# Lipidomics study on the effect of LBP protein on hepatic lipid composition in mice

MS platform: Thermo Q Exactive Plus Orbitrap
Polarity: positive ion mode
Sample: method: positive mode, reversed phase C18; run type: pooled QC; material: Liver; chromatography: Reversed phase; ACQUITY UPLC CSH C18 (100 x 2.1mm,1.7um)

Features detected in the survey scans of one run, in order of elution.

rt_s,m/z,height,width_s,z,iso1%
833,301.5462,6.7e5,13,-,-
833,706.5672,5.7e5,5,-,-
834,829.7190,8.2e6,6,1,54
834,933.2732,5.8e6,7,1,83
834,794.6903,2.6e6,7,1,54
834,226.5618,2.3e6,7,-,-
834,226.8119,1.9e6,7,-,-
834,227.0615,1.8e6,7,2,26
834,948.2895,1.6e6,8,1,81
834,226.5690,1.6e6,5,-,-
834,226.8191,1.3e6,7,2,46
834,227.0686,1.2e6,5,-,-
834,947.2894,1.0e6,8,-,-
834,1457.2924,1.0e6,5,-,-
834,227.3114,9.9e5,7,-,-
834,851.7001,9.5e5,8,1,45
834,268.9792,7.8e5,5,-,-
834,681.6643,7.5e5,6,-,-
834,893.2363,5.7e5,5,-,-
834,891.2386,5.7e5,5,-,-
834,299.0625,4.7e5,7,-,-
834,502.4126,4.4e5,88,-,-
836,1046.7797,7.0e5,8,-,-
836,850.6566,6.7e5,7,-,-
836,892.2397,5.5e5,5,-,-
837,817.7186,3.6e6,8,1,55
837,1051.7292,6.4e5,9,-,-
837,839.7029,5.5e5,6,-,-
838,288.9232,4.3e5,9,-,-
840,670.6146,1.2e7,7,1,48
840,648.6326,1.1e7,7,1,49
840,630.6218,3.8e6,8,1,45
840,750.7566,5.1e5,4,-,-
840,736.7404,4.9e5,5,-,-
841,626.5940,4.9e6,7,1,47
841,727.7147,1.0e6,5,-,-
842,656.5864,3.1e6,7,1,41
842,661.5414,1.8e6,7,1,39
842,697.5781,5.3e5,5,1,37
842,692.6249,5.2e5,5,1,33
